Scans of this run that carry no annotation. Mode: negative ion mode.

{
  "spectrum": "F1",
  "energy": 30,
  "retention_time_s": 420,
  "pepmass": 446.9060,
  "moz": [174.9560,242.9440,146.9613],
  "intensity": [100,9,4]
}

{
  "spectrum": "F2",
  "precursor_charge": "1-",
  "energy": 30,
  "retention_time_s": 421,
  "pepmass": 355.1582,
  "moz": [116.9284,355.1583,100.9335,311.1686,84.9386,99.9257,293.1571,337.1476],
  "intensity": [100,63,25,24,23,14,9,5]
}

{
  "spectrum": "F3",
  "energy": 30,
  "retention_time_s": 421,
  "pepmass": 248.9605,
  "moz": [112.9855,173.4915],
  "intensity": [100,5]
}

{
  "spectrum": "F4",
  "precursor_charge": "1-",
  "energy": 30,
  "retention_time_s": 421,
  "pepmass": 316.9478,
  "moz": [112.9854],
  "intensity": [100]
}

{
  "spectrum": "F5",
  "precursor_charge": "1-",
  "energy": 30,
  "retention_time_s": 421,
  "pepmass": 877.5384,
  "moz": [877.5386,617.3605,616.3570,568.3379,569.3382,398.1898,659.3718,615.3565,237.1129,277.1809,355.1766,658.3687,397.1869,356.1802,307.1557,205.1598,308.1577,238.1162,671.3693,206.1634,567.3314,399.1930,279.1871,409.1867,357.1822,410.1899,350.1690,818.7383],
  "intensity": [100,49,40,12,11,10,10,10,9,8,8,8,7,7,6,5,4,4,4,3,3,3,3,3,3,3,2,2]
}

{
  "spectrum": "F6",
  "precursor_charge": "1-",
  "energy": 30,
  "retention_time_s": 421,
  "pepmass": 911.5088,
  "moz": [875.5312,615.3542,657.3658,567.3337,397.1877,355.1770,307.1548,237.1130,277.1812,669.3682],
  "intensity": [100,58,20,16,12,11,7,7,5,5]
}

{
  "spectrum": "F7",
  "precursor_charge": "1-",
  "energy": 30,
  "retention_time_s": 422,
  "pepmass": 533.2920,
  "moz": [465.3045,283.2651],
  "intensity": [100,7]
}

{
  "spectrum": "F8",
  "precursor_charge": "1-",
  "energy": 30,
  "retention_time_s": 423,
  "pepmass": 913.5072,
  "moz": [875.5314,615.3544,877.5380,616.3588,617.3606,657.3654,567.3353,355.1775,237.1129,622.1759,407.0908,79.0003,234.9913,553.6625,713.7250,100.8877,171.9171,115.9556,118.8972],
  "intensity": [100,65,61,20,16,14,10,9,9,8,8,7,7,6,6,6,6,6,5]
}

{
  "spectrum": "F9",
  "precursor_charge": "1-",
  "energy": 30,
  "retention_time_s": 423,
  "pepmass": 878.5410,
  "moz": [878.5402,618.3652,617.3611,616.3564,405.8799,366.1190,698.1498,309.1632,711.6939,337.1642,357.1821,523.1503,416.7209,320.0416,548.7806],
  "intensity": [100,41,39,27,13,12,12,12,12,12,12,11,11,11,11]
}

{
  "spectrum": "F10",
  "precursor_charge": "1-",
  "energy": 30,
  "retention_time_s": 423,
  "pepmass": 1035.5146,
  "moz": [100.9335,158.9754,722.5716,406.2791,88.0392,792.2845,514.3643,416.1647,257.2862,261.7855,849.0342,93.9192,383.0370,406.3206],
  "intensity": [100,50,6,6,6,6,6,6,6,5,5,5,5,5]
}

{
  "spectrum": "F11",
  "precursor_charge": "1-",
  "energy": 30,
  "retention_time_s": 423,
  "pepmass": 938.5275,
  "moz": [875.5295,356.0786,149.1196,925.5305,618.0185,468.8716],
  "intensity": [100,86,68,66,65,64]
}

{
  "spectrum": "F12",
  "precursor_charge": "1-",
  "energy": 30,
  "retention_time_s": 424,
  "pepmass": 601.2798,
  "moz": [465.3045,533.2928],
  "intensity": [100,5]
}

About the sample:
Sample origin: Helicoverpa armigera
Acquired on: Thermo Fusion Tribrid Orbitrap
Run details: time: mid response (12-24 h); material: whole larvae; method: negative mode; medium: artificial diet; treatment: artificial diet with rCanPI-7 protease inhibitor; chromatography: Reversed phase; ACQUITY UPLC HSS T3 (100 x 2.1mm,1.8um)
Title: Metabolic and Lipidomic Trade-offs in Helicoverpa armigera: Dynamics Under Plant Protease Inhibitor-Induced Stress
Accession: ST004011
